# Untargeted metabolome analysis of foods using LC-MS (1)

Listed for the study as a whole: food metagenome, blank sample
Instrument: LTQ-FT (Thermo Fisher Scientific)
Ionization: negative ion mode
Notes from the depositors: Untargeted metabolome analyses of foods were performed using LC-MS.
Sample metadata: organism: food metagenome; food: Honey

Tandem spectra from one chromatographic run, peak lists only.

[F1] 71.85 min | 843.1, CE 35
292.0,8032; 341.2,3125; 385.3,7100; 486.3,9761; 526.3,5771
555.9,4897; 697.4,6724; 729.5,1953; 756.1,2822; 766.4,4890
823.8,4583; 824.9,10000

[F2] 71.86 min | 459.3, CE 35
289.1,220; 297.3,4941; 298.2,476; 413.2,868; 415.3,416
423.2,242; 427.1,207; 441.4,10000; 442.5,1066

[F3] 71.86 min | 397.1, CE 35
197.1,224; 263.3,410; 309.1,430; 323.3,4500; 325.3,945
329.1,530; 331.3,277; 335.3,10000; 337.1,296; 351.1,2822
353.2,5620; 360.3,216; 361.0,512; 378.6,857; 379.4,837

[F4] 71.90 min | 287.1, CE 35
96.9,598; 113.0,563; 123.0,944; 124.9,6216; 143.1,1854
144.9,631; 160.9,595; 179.1,2079; 191.0,1213; 195.0,1130
197.1,776; 211.3,637; 222.3,598; 225.0,1536; 227.2,3604
229.1,942; 242.2,2236; 243.1,1180; 251.1,1542; 268.7,2751
269.3,10000; 271.1,1725

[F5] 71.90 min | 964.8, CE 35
794.2,2993; 836.2,9263; 854.1,4360; 904.4,5532; 917.9,5679
940.2,10000; 946.0,3850; 947.6,2781

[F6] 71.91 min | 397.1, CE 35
197.2,202; 239.1,341; 245.2,222; 309.3,2491; 319.2,215
323.2,4607; 324.2,214; 325.4,220; 335.3,10000; 351.1,5322
352.8,945; 353.4,5459; 369.0,739; 379.4,666

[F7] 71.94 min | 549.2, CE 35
347.2,310; 348.1,207; 354.5,501; 378.0,202; 416.9,283
453.2,410; 458.4,428; 489.2,487; 503.2,10000; 503.8,242
505.3,274; 511.1,276; 531.2,337

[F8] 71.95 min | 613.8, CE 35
219.2,2122; 251.4,1492; 287.1,1652; 295.4,4600; 405.1,1287
449.6,2017; 458.9,2769; 481.2,2229; 493.7,4160; 529.4,1669
535.1,2085; 539.4,3181; 549.7,2288; 554.0,2208; 555.6,1708
559.8,1729; 567.1,1831; 569.6,2238; 571.5,2327; 587.8,1969
595.4,2573; 596.3,10000

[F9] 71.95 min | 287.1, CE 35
98.8,404; 125.0,2678; 141.1,459; 143.0,1174; 161.0,1238
167.0,464; 178.9,1125; 183.1,760; 197.1,637; 199.1,414
201.1,415; 211.0,542; 222.3,515; 227.2,2411; 229.2,585
241.3,1213; 242.2,1168; 243.2,2039; 250.7,372; 257.1,674
259.1,795; 269.2,10000

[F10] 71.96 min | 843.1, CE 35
254.1,3364; 330.3,2791; 411.3,2607; 423.0,2296; 469.9,2966
503.3,5195; 529.5,4790; 557.9,3501; 664.5,4968; 796.8,10000
799.2,6670; 799.9,7271; 807.6,2612

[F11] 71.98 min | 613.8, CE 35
254.9,1754; 271.0,4373; 283.0,5176; 345.4,4282; 396.9,3928
445.3,5845; 447.3,1250; 463.1,3215; 478.5,4526; 517.2,1937
529.7,1643; 552.0,2124; 553.4,2615; 567.3,10000; 568.3,1405
570.1,2122; 577.1,1248; 578.1,2703; 582.3,2195; 594.4,2318
595.2,3711; 596.1,4529

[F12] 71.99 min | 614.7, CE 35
353.4,5771; 442.3,1907; 452.3,4407; 453.1,2522; 464.2,3262
472.3,2380; 478.3,2260; 493.6,3303; 519.4,1322; 542.9,1819
547.0,2231; 552.5,1731; 557.1,3074; 560.4,4224; 566.3,2238
567.5,5952; 569.0,4421; 570.2,7998; 578.3,1313; 579.5,4922
587.0,3604; 591.9,10000
